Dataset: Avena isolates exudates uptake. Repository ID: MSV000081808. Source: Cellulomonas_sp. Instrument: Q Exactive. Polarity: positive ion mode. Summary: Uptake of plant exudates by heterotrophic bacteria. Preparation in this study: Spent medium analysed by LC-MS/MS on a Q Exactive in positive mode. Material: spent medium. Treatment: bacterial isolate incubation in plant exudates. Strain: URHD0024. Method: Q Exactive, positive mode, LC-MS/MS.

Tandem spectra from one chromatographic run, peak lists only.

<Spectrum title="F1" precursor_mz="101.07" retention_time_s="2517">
<mz_values>59.0615 60.0455 101.0718</mz_values>
<intensity_values>100 5 6</intensity_values>
</Spectrum>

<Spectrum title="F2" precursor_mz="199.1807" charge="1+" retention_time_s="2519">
<mz_values>69.0709 74.0975 100.0765 111.1178 199.1814</mz_values>
<intensity_values>11 100 40 13 91</intensity_values>
</Spectrum>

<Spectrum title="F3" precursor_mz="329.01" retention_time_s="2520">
<mz_values>98.9851 174.9930 176.9902 251.0001 252.9982</mz_values>
<intensity_values>100 40 13 5 13</intensity_values>
</Spectrum>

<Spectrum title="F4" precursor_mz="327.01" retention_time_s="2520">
<mz_values>98.9851 174.9930 251.0009</mz_values>
<intensity_values>100 72 25</intensity_values>
</Spectrum>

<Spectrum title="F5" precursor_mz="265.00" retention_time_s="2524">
<mz_values>223.9777 241.9883 256.0040</mz_values>
<intensity_values>45 100 31</intensity_values>
</Spectrum>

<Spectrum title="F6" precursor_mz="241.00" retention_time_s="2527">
<mz_values>62.9214 123.1039 134.9086 213.9928 223.9780 232.0040</mz_values>
<intensity_values>5 6 6 100 68 93</intensity_values>
</Spectrum>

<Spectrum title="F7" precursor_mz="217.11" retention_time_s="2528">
<mz_values>89.0610 111.0450 130.0335 155.0706 165.9430 173.0813 185.7930 199.0972 217.1068</mz_values>
<intensity_values>4 23 5 35 4 50 3 7 100</intensity_values>
</Spectrum>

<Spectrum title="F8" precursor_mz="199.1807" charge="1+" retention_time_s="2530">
<mz_values>69.0709 74.0975 100.0765 111.1176 199.1815</mz_values>
<intensity_values>9 100 28 10 68</intensity_values>
</Spectrum>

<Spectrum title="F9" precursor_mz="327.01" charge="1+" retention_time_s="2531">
<mz_values>98.9850 174.9931 251.0028</mz_values>
<intensity_values>100 46 9</intensity_values>
</Spectrum>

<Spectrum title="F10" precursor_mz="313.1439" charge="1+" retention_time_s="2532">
<mz_values>87.8728 91.0551 149.0240 189.8229 272.9707 307.8425</mz_values>
<intensity_values>5 100 34 6 44 6</intensity_values>
</Spectrum>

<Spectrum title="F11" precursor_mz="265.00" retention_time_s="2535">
<mz_values>223.9776 241.9883 256.0041</mz_values>
<intensity_values>41 100 28</intensity_values>
</Spectrum>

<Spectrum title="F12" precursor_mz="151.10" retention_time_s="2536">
<mz_values>59.0740 89.0607</mz_values>
<intensity_values>50 100</intensity_values>
</Spectrum>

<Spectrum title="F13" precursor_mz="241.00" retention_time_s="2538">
<mz_values>76.0891 127.0130 196.9668 213.9934 223.9781 232.0041</mz_values>
<intensity_values>6 5 9 100 59 66</intensity_values>
</Spectrum>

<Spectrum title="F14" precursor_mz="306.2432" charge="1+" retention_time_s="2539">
<mz_values>88.0768 91.8840 198.0217 219.1751 220.1789 241.9888 265.0045 271.1566</mz_values>
<intensity_values>18 5 5 100 9 6 32 4</intensity_values>
</Spectrum>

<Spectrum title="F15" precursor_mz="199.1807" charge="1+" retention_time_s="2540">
<mz_values>69.0709 74.0975 100.0765 111.1178 199.1814</mz_values>
<intensity_values>9 100 36 14 76</intensity_values>
</Spectrum>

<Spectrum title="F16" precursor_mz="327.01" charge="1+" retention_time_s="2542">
<mz_values>98.9850 174.9927 251.0001</mz_values>
<intensity_values>100 48 15</intensity_values>
</Spectrum>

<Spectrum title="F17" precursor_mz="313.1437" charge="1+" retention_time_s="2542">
<mz_values>66.9714 91.0551 116.1482 119.1261 149.0240 170.8294 272.9711 301.8371</mz_values>
<intensity_values>5 100 5 6 40 5 47 6</intensity_values>
</Spectrum>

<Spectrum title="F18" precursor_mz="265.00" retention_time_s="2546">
<mz_values>223.9776 241.9883 256.0039</mz_values>
<intensity_values>43 100 32</intensity_values>
</Spectrum>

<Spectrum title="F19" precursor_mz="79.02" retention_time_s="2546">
<mz_values>61.0118 62.0194 63.9988 79.0222</mz_values>
<intensity_values>21 3 65 100</intensity_values>
</Spectrum>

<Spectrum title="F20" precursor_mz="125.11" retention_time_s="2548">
<mz_values>54.8926 69.0459 111.0213 125.1080</mz_values>
<intensity_values>2 3 19 100</intensity_values>
</Spectrum>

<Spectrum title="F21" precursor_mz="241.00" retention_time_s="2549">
<mz_values>73.0294 73.0981 74.0641 140.1626 213.9932 223.9776 224.8958 232.0042</mz_values>
<intensity_values>6 6 6 7 98 64 6 100</intensity_values>
</Spectrum>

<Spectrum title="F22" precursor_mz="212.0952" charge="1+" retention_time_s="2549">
<mz_values>56.6781 58.0542 59.6656 79.1225 88.0766 88.4018 144.3825 146.7972 208.2923 212.0958</mz_values>
<intensity_values>2 2 2 2 12 2 2 2 2 100</intensity_values>
</Spectrum>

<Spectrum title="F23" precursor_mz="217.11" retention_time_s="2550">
<mz_values>51.9325 105.8967 111.0450 127.8265 155.0707 173.0814 199.0971 217.1068</mz_values>
<intensity_values>3 3 18 3 37 34 5 100</intensity_values>
</Spectrum>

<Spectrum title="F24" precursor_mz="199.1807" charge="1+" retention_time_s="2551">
<mz_values>69.0708 74.0975 100.0764 111.1176 199.1816</mz_values>
<intensity_values>11 100 32 9 76</intensity_values>
</Spectrum>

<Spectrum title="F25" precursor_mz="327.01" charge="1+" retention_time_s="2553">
<mz_values>98.9850 174.9928 251.0006</mz_values>
<intensity_values>100 46 16</intensity_values>
</Spectrum>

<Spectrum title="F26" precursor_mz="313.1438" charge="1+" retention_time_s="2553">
<mz_values>52.0556 91.0551 124.9787 147.0385 149.0239 272.9706</mz_values>
<intensity_values>5 100 6 10 47 47</intensity_values>
</Spectrum>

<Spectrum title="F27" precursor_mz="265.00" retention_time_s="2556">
<mz_values>223.9776 241.9883 256.0039</mz_values>
<intensity_values>42 100 30</intensity_values>
</Spectrum>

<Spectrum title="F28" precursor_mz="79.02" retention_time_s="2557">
<mz_values>61.0118 62.0196 63.9988 79.0222</mz_values>
<intensity_values>25 4 68 100</intensity_values>
</Spectrum>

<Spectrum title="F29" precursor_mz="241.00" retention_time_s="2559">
<mz_values>76.0227 94.0538 139.1484 213.9934 214.8866 223.9775 232.0038</mz_values>
<intensity_values>5 5 5 100 5 62 51</intensity_values>
</Spectrum>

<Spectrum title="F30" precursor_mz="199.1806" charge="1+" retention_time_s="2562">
<mz_values>69.0710 74.0975 100.0765 111.1176 199.1815</mz_values>
<intensity_values>8 100 30 9 79</intensity_values>
</Spectrum>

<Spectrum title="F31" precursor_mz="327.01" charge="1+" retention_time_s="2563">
<mz_values>98.9850 174.9928 251.0012</mz_values>
<intensity_values>100 40 15</intensity_values>
</Spectrum>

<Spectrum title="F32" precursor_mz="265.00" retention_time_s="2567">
<mz_values>223.9776 241.9883 256.0040</mz_values>
<intensity_values>40 100 29</intensity_values>
</Spectrum>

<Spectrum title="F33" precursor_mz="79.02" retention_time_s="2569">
<mz_values>61.0118 62.0195 63.9988 79.0222</mz_values>
<intensity_values>25 7 69 100</intensity_values>
</Spectrum>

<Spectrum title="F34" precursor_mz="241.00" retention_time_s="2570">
<mz_values>71.9205 213.9936 219.9959 223.9773 232.0038</mz_values>
<intensity_values>5 100 6 70 74</intensity_values>
</Spectrum>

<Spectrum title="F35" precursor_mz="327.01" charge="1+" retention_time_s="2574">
<mz_values>98.9850 174.9929 251.0013</mz_values>
<intensity_values>100 54 22</intensity_values>
</Spectrum>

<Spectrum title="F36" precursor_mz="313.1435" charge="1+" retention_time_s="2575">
<mz_values>91.0551 97.0681 149.0237 272.9713</mz_values>
<intensity_values>100 5 55 43</intensity_values>
</Spectrum>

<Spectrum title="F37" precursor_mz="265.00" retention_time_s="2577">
<mz_values>223.9774 241.9881 256.0039</mz_values>
<intensity_values>44 100 30</intensity_values>
</Spectrum>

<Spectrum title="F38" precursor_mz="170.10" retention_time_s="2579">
<mz_values>72.0453 83.0865 89.0718 170.0970</mz_values>
<intensity_values>45 5 91 100</intensity_values>
</Spectrum>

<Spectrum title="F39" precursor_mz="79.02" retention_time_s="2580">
<mz_values>61.0118 62.0195 63.9988 79.0221</mz_values>
<intensity_values>23 5 69 100</intensity_values>
</Spectrum>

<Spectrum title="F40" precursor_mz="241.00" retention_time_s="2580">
<mz_values>73.0295 213.9931 223.9777 232.0038</mz_values>
<intensity_values>6 100 63 51</intensity_values>
</Spectrum>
